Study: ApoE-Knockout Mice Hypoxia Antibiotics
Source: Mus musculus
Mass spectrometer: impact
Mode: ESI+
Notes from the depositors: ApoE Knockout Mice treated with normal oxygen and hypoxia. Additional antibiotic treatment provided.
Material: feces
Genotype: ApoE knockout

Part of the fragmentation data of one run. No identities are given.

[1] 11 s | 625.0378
m/z (Th): 331.9538,393.9709,475.9929,477.9892,540.0049,541.0087,558.0150,622.0281,623.0314
INTENSITY: 37,52,42,65,150,46,48,999,360

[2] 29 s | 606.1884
m/z (Th): 113.0230,126.0792,128.0460,131.0341,141.0182,154.0604,159.0286,172.0717,173.0753,217.1179,348.1034,349.1061
INTENSITY: 39,95,99,36,66,37,64,999,103,35,884,126

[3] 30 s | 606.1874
m/z (Th): 113.0219,126.0782,128.0454,131.0351,141.0189,159.0292,172.0719,173.0749,348.1037,349.1060,350.1081
INTENSITY: 40,124,159,41,52,67,999,76,832,149,33

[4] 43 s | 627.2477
m/z (Th): 121.0269,126.0540,138.0573,151.0383,151.0610,166.0487,167.0338,168.0654,172.0642,179.0351,184.0594,186.0760,189.0867,196.0605,197.0458,204.0878,214.0707,232.0824,256.0813,274.0916,275.0974,288.1553,292.1026,306.1672,348.0989,366.1408,623.0305,624.0294
INTENSITY: 101,205,315,162,171,109,287,243,97,175,107,430,268,125,393,535,193,164,241,999,120,113,379,134,104,106,103,395

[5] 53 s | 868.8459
m/z (Th): 84.0393,121.0272,126.0560,138.0557,167.0338,168.0688,172.0587,179.0324,186.0767,197.0443,199.1099,204.0865,214.0730,217.1169,256.0829,274.0923,275.0970,292.1038,366.1429,537.2251,555.2399,556.2490,573.2515,574.2536,575.2473,603.2974,604.3028,789.3589
INTENSITY: 69,96,128,77,186,72,73,141,135,180,119,232,82,214,114,999,98,314,86,123,230,79,233,95,76,135,102,267

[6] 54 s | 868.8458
m/z (Th): 121.0269,126.0542,138.0539,167.0334,168.0656,172.0600,179.0339,186.0757,197.0430,199.1080,204.0866,217.1192,256.0807,274.0923,275.0952,276.0952,292.1008,318.1636,366.1456,369.1754,495.1889,537.2349,555.2402,556.2432,573.2541,574.2567,603.2932,789.3604
INTENSITY: 117,161,95,178,78,71,114,72,249,97,411,163,156,999,94,82,277,88,125,160,93,113,316,101,251,87,124,281

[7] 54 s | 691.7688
m/z (Th): 121.0274,126.0545,138.0554,144.0641,167.0343,168.0673,182.0444,186.0775,189.0858,196.0614,197.0447,201.1239,204.0875,214.0717,215.0570,217.1194,219.1359,232.0804,256.0805,274.0936,276.0980,292.1026,293.1085,300.1172,366.1374,417.2013,435.2064,495.1798
INTENSITY: 139,169,177,100,248,116,119,239,136,175,183,97,418,135,202,111,242,117,111,999,139,324,94,114,111,105,224,94

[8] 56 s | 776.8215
m/z (Th): 110.0598,121.0277,138.0540,151.0389,166.0504,167.0342,168.0621,179.0325,182.0453,185.0461,186.0739,196.0607,197.0443,204.0871,214.0710,229.1190,270.1432,274.0926,275.0965,292.1048,399.1871,417.1970,488.2652,498.2515,516.2654,517.2674,605.3128,606.3151
INTENSITY: 96,178,160,130,108,317,115,131,127,102,230,115,295,200,186,202,167,999,306,410,159,187,179,127,242,151,442,148

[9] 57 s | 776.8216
m/z (Th): 121.0281,138.0543,151.0408,166.0511,167.0338,168.0364,168.0682,172.0586,179.0362,186.0803,196.0617,197.0447,201.1231,204.0857,214.0733,215.0551,256.0825,274.0927,275.0959,292.1029,399.1852,417.1994,488.2658,498.2562,516.2626,517.2692,605.3113,606.3066
INTENSITY: 97,85,86,83,270,84,80,100,134,161,90,235,131,294,91,156,148,999,258,271,268,244,89,190,257,125,405,130

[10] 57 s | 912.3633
m/z (Th): 121.0263,126.0568,138.0555,167.0326,168.0667,172.0605,179.0360,186.0785,197.0452,199.1059,204.0872,214.0676,217.1200,256.0807,274.0917,275.0975,292.1016,293.1057,366.1385,495.1774,603.2988,642.2714,643.2711,660.2852,661.2896,876.3918,877.3882,878.4190
INTENSITY: 76,95,103,166,79,76,167,113,132,77,173,74,103,146,999,228,444,70,111,95,101,158,123,293,150,228,113,72

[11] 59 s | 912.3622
m/z (Th): 151.0385,154.0503,167.0338,179.0355,186.0775,187.0794,196.0598,197.0441,204.0872,205.0898,214.0724,215.0570,217.1215,232.0832,238.0734,256.0810,274.0922,275.0968,292.1035,369.1811,495.1797,603.2966,624.2593,642.2692,660.2802,661.2844,876.3903,877.3951
INTENSITY: 64,61,188,134,70,61,98,155,213,63,92,75,94,78,86,96,999,171,311,97,94,122,65,117,251,145,346,120

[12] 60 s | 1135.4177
m/z (Th): 121.0278,126.0571,138.0528,167.0333,168.0668,179.0342,186.0771,196.0608,197.0429,204.0868,205.0929,214.0714,256.0831,274.0918,275.0934,292.1038,293.1025,366.1378,367.1429,528.1873,657.2310,658.2302,690.2389,755.2863,852.2994,857.3174,875.3556,1077.4225
INTENSITY: 86,129,278,130,356,69,233,63,61,779,83,117,64,999,186,536,126,673,66,118,294,114,66,102,51,74,116,66

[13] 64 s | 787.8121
m/z (Th): 121.0285,126.0572,138.0546,156.0642,167.0344,179.0346,180.0387,186.0779,196.0603,197.0445,204.0891,214.0724,215.0546,229.1192,232.0834,256.0830,274.0921,275.0943,292.1043,314.0888,377.2017,399.1866,400.1866,417.2000,476.1425,516.2635,517.2709,605.3173
INTENSITY: 152,128,182,169,123,295,134,302,131,350,318,113,203,115,126,168,999,207,402,150,118,257,112,129,128,279,117,294

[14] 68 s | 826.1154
m/z (Th): 138.0558,146.0641,188.0704,189.0732,204.0881,205.0998,206.0750,206.1030,415.9681,540.0018,622.0267,623.0314,624.0311
INTENSITY: 38,82,534,105,43,91,35,35,31,38,999,157,57

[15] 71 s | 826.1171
m/z (Th): 121.0287,138.0541,146.0582,147.0639,188.0703,189.0747,197.0389,205.0966,540.0038,622.0274,623.0261,624.0238
INTENSITY: 38,35,46,31,300,51,32,110,51,999,125,40

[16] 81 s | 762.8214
m/z (Th): 126.0526,138.0548,167.0347,168.0693,179.0297,186.0785,196.0565,197.0443,204.0874,205.0956,215.0556,226.0701,232.0800,256.0842,274.0934,275.0964,290.1653,292.1029,304.0361,324.1367,325.1300,366.1368,372.1956,442.2290,460.2437,488.1836,577.3162,578.3164
INTENSITY: 106,114,264,133,156,139,164,104,256,102,158,110,106,125,999,133,108,246,119,144,117,156,177,164,258,121,422,112

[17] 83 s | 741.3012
m/z (Th): 109.0522,121.0305,144.1019,155.0781,167.0360,172.0583,174.0583,175.0862,176.0572,179.0349,201.1286,204.0879,214.0653,219.1342,274.0914,275.0920,292.1047,307.1094,307.1634,318.1383,324.1332,325.1373,399.1866,495.1802,498.2483,534.2691,535.2824,695.9555
INTENSITY: 133,152,208,154,241,157,181,306,171,287,149,217,138,295,999,217,233,284,184,144,211,152,160,192,133,244,195,133

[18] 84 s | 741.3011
m/z (Th): 118.0826,122.0341,138.0559,144.1033,151.0379,160.0388,161.0960,166.0507,167.0330,172.0599,178.0481,179.0334,186.0773,189.0851,197.0448,204.0851,219.0775,229.1150,270.1448,274.0922,275.0947,292.1054,307.1056,308.1136,324.1378,528.3220,534.2754,623.0294
INTENSITY: 116,100,116,129,120,116,109,102,190,126,129,137,146,159,196,244,118,98,105,999,216,292,172,124,351,102,148,98

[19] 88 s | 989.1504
m/z (Th): 106.0627,116.0664,147.0914,148.0739,151.0845,160.0424,174.0597,175.0853,189.0701,191.0854,192.0646,209.0937,261.1071,262.0938,278.1259,279.1152,306.1261,307.1106,308.1163,309.1117,324.1369,325.1396,326.1343,333.0957,368.1259,369.1294,370.1211,622.0367
INTENSITY: 100,30,80,36,85,51,161,180,85,140,46,60,105,30,44,107,45,407,193,69,999,212,113,32,268,96,45,42

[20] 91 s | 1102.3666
m/z (Th): 151.0871,158.0582,160.0414,174.0610,175.0857,204.0846,209.0920,278.1347,279.1154,307.1116,308.1151,324.1377,325.1422,326.1364,327.1412,368.1276,369.1277,370.1280
INTENSITY: 48,42,54,51,56,42,111,42,54,166,61,999,198,50,41,712,135,97

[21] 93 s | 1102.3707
m/z (Th): 138.0559,150.0848,151.0871,160.0453,168.0651,174.0623,175.0850,191.0843,204.0867,209.0926,261.0977,279.1157,307.1127,308.1114,309.1101,324.1385,325.1378,326.1364,366.1252,368.1265,369.1298,370.1254,371.1184,512.2088,534.2814
INTENSITY: 38,31,75,57,39,50,80,45,73,140,35,31,264,79,39,999,156,60,38,659,175,43,36,43,39

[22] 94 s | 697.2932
m/z (Th): 104.0533,126.0522,166.0497,167.0334,168.0693,178.0480,179.0348,186.0758,196.0625,197.0449,203.0757,204.0870,215.0623,219.1348,228.1350,232.0816,256.0801,274.0920,275.0928,292.1037,366.1456,428.2460,429.2333,430.2406,446.2604,447.2687,449.2000,649.3406
INTENSITY: 134,263,111,254,157,151,185,218,141,322,111,466,136,111,136,209,120,999,158,242,125,197,271,113,183,178,145,113

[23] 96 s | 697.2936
m/z (Th): 121.0264,126.0539,138.0555,144.0680,151.0412,166.0517,167.0335,178.0494,179.0331,186.0765,196.0587,197.0452,204.0871,214.0708,215.0558,219.1317,228.1340,232.0826,247.1083,256.0778,274.0927,275.0950,292.1003,316.1337,329.1830,428.2473,446.2569,449.2080
INTENSITY: 172,224,150,99,97,99,186,104,95,254,105,227,274,108,116,171,302,102,99,140,999,160,336,175,171,109,263,111

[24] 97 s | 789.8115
m/z (Th): 121.0280,126.0559,138.0560,144.0643,151.0386,167.0340,172.0562,178.0541,179.0332,186.0728,187.0810,197.0425,204.0875,227.1013,247.1267,256.0819,274.0924,275.0934,292.1038,293.1043,296.1402,307.1060,324.1382,344.1813,345.1888,431.2113,496.2000,631.2895
INTENSITY: 183,152,111,107,88,316,80,92,183,142,78,279,213,218,86,102,999,150,264,88,80,100,167,578,121,183,91,197

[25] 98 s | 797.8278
m/z (Th): 126.0540,138.0569,167.0345,168.0654,178.0472,179.0351,182.0457,186.0752,196.0609,197.0440,204.0866,214.0723,229.1196,256.0828,270.1418,274.0900,275.0959,292.1031,307.1090,316.1021,334.1075,399.1831,400.1970,417.1954,498.2594,516.2619,605.3132,606.3050
INTENSITY: 232,194,319,224,170,194,221,489,319,405,343,173,178,213,200,999,213,359,278,659,267,292,181,219,310,359,427,259

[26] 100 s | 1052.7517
m/z (Th): 121.0273,126.0537,127.0568,138.0531,144.0647,166.0501,167.0345,168.0664,179.0326,186.0769,196.0622,197.0458,204.0872,214.0702,215.0567,232.0803,256.0822,274.0917,275.0940,292.1026,324.1381,366.1380,367.1419,368.1257,495.1804,530.2834,657.2360,948.3358
INTENSITY: 91,93,51,73,70,49,228,95,68,259,73,147,434,139,80,66,110,999,195,493,141,103,47,72,121,88,83,54

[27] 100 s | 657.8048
m/z (Th): 101.0694,121.0275,126.0569,144.0670,155.0864,157.0971,167.0333,172.0600,179.0330,196.0589,197.0457,204.0874,212.1051,215.0559,215.1398,216.1414,230.1129,231.0969,232.0813,256.0825,274.0926,316.1856,317.1938,325.1866,343.1988,411.1812,444.2436,640.3665
INTENSITY: 187,578,370,250,182,370,304,203,377,336,635,304,219,182,684,205,552,232,219,216,999,232,180,382,216,205,409,190

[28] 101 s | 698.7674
m/z (Th): 121.0276,126.0550,138.0562,167.0348,168.0671,179.0340,185.0919,186.0767,196.0596,197.0452,203.1024,204.0867,214.0706,215.0550,219.1341,228.1351,232.0826,247.1113,256.0821,274.0924,275.0958,292.1030,316.1325,334.1429,366.1382,428.2493,446.2589,449.2049
INTENSITY: 120,106,62,231,60,141,101,141,83,320,71,231,113,110,64,85,83,158,118,999,158,241,171,84,83,66,100,165

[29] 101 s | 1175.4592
m/z (Th): 96.0460,106.0637,126.0538,138.0526,151.0414,167.0313,168.0669,186.0761,189.0711,191.0869,197.0466,204.0875,204.1271,205.0896,209.0937,256.0883,274.0916,292.1024,307.1123,324.1365,325.1395,366.1385,368.1272,369.1324,449.2025,495.1797,528.1892,657.2326
INTENSITY: 87,93,244,315,96,88,272,360,96,91,161,999,88,133,156,88,750,501,173,963,150,320,379,113,116,189,107,243

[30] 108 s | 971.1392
m/z (Th): 106.0648,160.0431,174.0552,192.0481,211.0716,333.0891,350.1168,351.1204,622.0288,623.0307
INTENSITY: 217,127,138,159,32,35,307,57,999,114

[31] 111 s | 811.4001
m/z (Th): 121.0278,126.0549,138.0549,144.0656,167.0340,168.0651,179.0340,183.1487,186.0767,196.0603,197.0455,204.0873,205.0888,211.1444,214.0711,215.0548,215.1392,256.0804,274.0925,275.0944,292.1025,308.1967,366.1372,537.3034,638.3536,650.3849,751.4324,752.4374
INTENSITY: 106,262,160,130,201,102,85,74,306,68,214,529,90,115,78,88,268,125,999,126,256,115,73,69,66,81,233,98

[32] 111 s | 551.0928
m/z (Th): 106.0646,114.0376,146.0604,160.0431,161.0433,173.0712,174.0552,191.0820,192.0848,201.0660,210.0590,213.0670,222.0592,238.0527,241.0615,249.0693,259.0718,260.0746,267.0793,277.0641,278.0484,287.0848,294.0907,295.0753,312.1005,313.1026,333.0902,334.0933
INTENSITY: 999,63,172,565,61,128,157,541,65,320,65,68,78,124,80,343,349,66,211,210,240,91,61,269,744,109,869,153

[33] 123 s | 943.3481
m/z (Th): 160.0434,161.0458,191.0818,337.2513,350.1167,351.1194,462.2661,463.2684,478.2607,480.2765,498.2849
INTENSITY: 999,48,115,30,432,64,177,40,43,74,44

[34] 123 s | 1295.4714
m/z (Th): 114.0354,160.0431,161.0455,162.0388,191.0819,337.2511,350.1167,351.1196,352.1172,462.2657,463.2676,464.2699,480.2767,481.2799,482.2729,498.2846,499.2916,500.2869,516.2969,848.3880,865.4010,866.4072,867.3974,945.3641
INTENSITY: 32,821,67,36,110,39,999,206,75,338,112,40,267,73,62,224,79,37,79,33,124,111,33,62

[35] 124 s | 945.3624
m/z (Th): 120.0810,126.0180,160.0431,161.0465,162.0396,183.1221,191.0817,241.1597,319.2450,337.2503,338.2546,348.1086,350.1157,351.1186,352.1194,462.2640,463.2661,464.2181,464.2744,480.2754,481.2769,498.2832,499.2902,516.2188,516.2990,698.3955,706.4537
INTENSITY: 30,32,999,77,39,32,125,36,44,107,94,31,484,74,83,655,221,32,42,253,66,133,87,30,31,63,40

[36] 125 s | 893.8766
m/z (Th): 126.0206,227.1432,319.2411,337.2509,338.2565,462.2663,463.2690,464.2677,480.2763,481.2786,482.2787,498.2872,499.2909,516.2970
INTENSITY: 37,33,32,214,43,999,292,103,361,127,44,285,72,57

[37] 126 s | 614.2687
m/z (Th): 126.0221,148.0033,159.1171,185.1320,199.1475,208.0649,209.1332,213.1656,227.1439,243.1737,295.2066,319.2400,320.2451,337.2521,338.2542,462.2661,463.2688,464.2654,480.2755,481.2809,498.2867,502.2582,536.2367
INTENSITY: 156,61,39,32,34,89,85,59,144,38,31,106,50,398,85,999,279,90,185,71,42,32,37

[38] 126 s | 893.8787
m/z (Th): 126.0220,159.1251,208.0646,209.1337,237.1655,302.1411,319.2410,328.1561,337.2511,352.1566,354.1731,375.1358,462.2091,462.2660,463.2670,464.2668,476.2432,477.2383,478.2607,480.2761,481.2774,482.2767,494.2498,495.2565,498.2856,499.2888,512.2620,673.2368
INTENSITY: 163,60,75,90,51,60,75,53,442,66,63,60,120,999,311,165,158,130,62,729,154,70,84,60,183,80,66,61

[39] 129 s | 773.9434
m/z (Th): 126.0219,128.0178,159.1174,161.1326,208.0639,319.2416,337.2517,338.2550,355.2624,356.2661,450.2668,462.2661,463.2680,464.2661,480.2764,481.2797,482.2768,498.2865,499.2900
INTENSITY: 481,31,45,48,61,69,246,69,188,60,42,529,158,51,999,312,93,120,43

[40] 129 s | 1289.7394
m/z (Th): 126.0216,337.2528,355.2649,462.2665,463.2701,480.2770,481.2797,482.2773,498.2879,499.2885,500.2888,516.2974,1031.5847,1032.5905,1033.5912
INTENSITY: 104,65,43,303,88,999,307,102,276,74,31,77,241,132,62

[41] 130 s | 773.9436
m/z (Th): 126.0219,128.0170,147.1169,159.1164,161.1339,175.1475,199.1483,208.0646,213.1641,288.1247,300.1232,314.1432,319.2399,337.2524,338.2559,353.2439,355.2631,356.2661,450.2660,462.2661,463.2693,464.2661,478.2614,480.2766,481.2794,482.2769,498.2863,499.2909
INTENSITY: 692,36,39,52,88,39,36,68,45,32,50,30,100,309,97,31,254,55,59,672,188,66,36,999,364,107,123,50

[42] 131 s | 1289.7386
m/z (Th): 126.0230,204.0891,274.1101,337.2545,355.2662,450.2607,460.2570,462.2649,463.2692,478.2611,480.2776,481.2800,482.2740,483.2868,496.2691,497.2723,498.2863,499.2872,514.2256,514.2770,516.2933,1029.5768,1030.5887,1031.4941,1031.5829,1032.5890,1033.5791,1034.5956
INTENSITY: 114,71,43,48,56,49,46,335,163,134,999,363,208,44,237,127,287,71,42,85,140,107,63,47,152,168,56,62

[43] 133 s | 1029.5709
m/z (Th): 126.0207,208.0639,335.2350,337.2500,342.1709,353.2452,460.2464,461.2538,462.2648,463.2703,464.2761,468.2854,476.2447,478.2631,479.2642,480.2735,481.2778,482.2876,496.2701,497.2762,498.2827,499.2845,512.2641,514.2789,515.2271,515.2817,516.2861,520.3100
INTENSITY: 504,120,157,160,111,203,166,149,484,337,361,115,121,535,220,696,201,131,999,289,381,140,375,238,146,166,115,112

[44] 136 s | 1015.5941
m/z (Th): 126.0228,208.0629,227.1439,337.2516,338.2552,398.3071,462.2657,463.2701,464.2663,480.2760,481.2810,482.2767,498.2855,499.2892,516.2962,517.2958
INTENSITY: 49,35,34,216,77,31,999,494,157,383,225,66,241,130,86,36

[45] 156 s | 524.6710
m/z (Th): 106.0644,107.0691,114.0370,146.0592,160.0434,161.0457,163.0863,165.0896,173.0704,174.0561,185.0714,191.0830,200.0381,201.0659,208.1095,213.0652,217.0632,218.0259,241.0624,248.1034,251.1183,259.0718,260.0750,287.0824,289.0984,333.0902,334.0948,336.1335
INTENSITY: 459,50,355,96,999,49,99,76,150,50,48,136,95,243,79,112,98,43,68,50,73,266,62,60,45,419,91,48

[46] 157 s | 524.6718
m/z (Th): 106.0647,107.0656,114.0368,142.0336,146.0600,160.0430,161.0453,163.0859,173.0720,185.0704,191.0824,200.0371,201.0663,203.0812,208.1066,213.0658,215.0827,217.0641,241.0584,251.1181,259.0705,260.0770,287.0860,333.0896,334.0888,395.2947,411.2894,413.3046
INTENSITY: 320,59,292,52,109,999,168,100,157,51,136,47,296,54,97,110,46,99,73,85,240,51,94,349,88,65,81,95

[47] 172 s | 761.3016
m/z (Th): 184.0733,185.0783,241.1328,299.1388,300.1436,457.1599,458.1611,475.1700,476.1706
INTENSITY: 457,44,78,999,173,95,44,584,179

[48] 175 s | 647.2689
m/z (Th): 81.0343,148.0755,149.0972,185.0896,205.0920,211.1197,211.2054,212.2091,243.1116,255.1182,257.1313,285.2440,286.1361,286.2430,299.0834,299.1393,300.1420,301.1122,301.1595,311.1412,327.1381,329.1482,413.1671,441.1660,442.1625,443.1784,487.2941,647.2725
INTENSITY: 104,112,179,125,133,108,164,114,112,137,106,395,104,148,127,999,239,112,104,119,158,121,108,191,154,166,173,306

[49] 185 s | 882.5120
m/z (Th): 86.1002,104.1067,105.0998,105.1114,119.0847,139.1122,144.0645,167.1071,184.0736,185.0769,192.8803,197.9719,258.1089,271.1186,329.2628,390.2143,421.3242,431.2108,437.1963,438.1983,450.2935,451.3053,451.3571,468.2020,468.3073,469.3091,518.3214,563.2925
INTENSITY: 36,370,32,52,32,31,32,31,905,60,32,32,44,37,49,39,40,31,150,39,115,34,34,38,999,297,32,32

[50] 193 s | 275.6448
m/z (Th): 104.1074,109.0996,118.9204,124.9971,131.0012,136.9302,140.9876,149.0128,154.9437,162.9457,166.0614,167.0221,180.9576,184.0740,184.1127,190.9636,192.9617,196.9302,206.9314,212.1081,214.9424,216.9790,228.9794,234.9804,241.1460,256.0021,256.1720,258.0387
INTENSITY: 433,176,122,372,176,255,141,124,200,131,300,183,163,999,215,403,150,131,155,331,137,305,242,139,353,189,126,152

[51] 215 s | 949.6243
m/z (Th): 104.1067,184.0739,459.2487,478.3283,496.3389,497.3417,498.3387,518.3237,519.3255
INTENSITY: 177,375,67,109,999,270,59,150,48
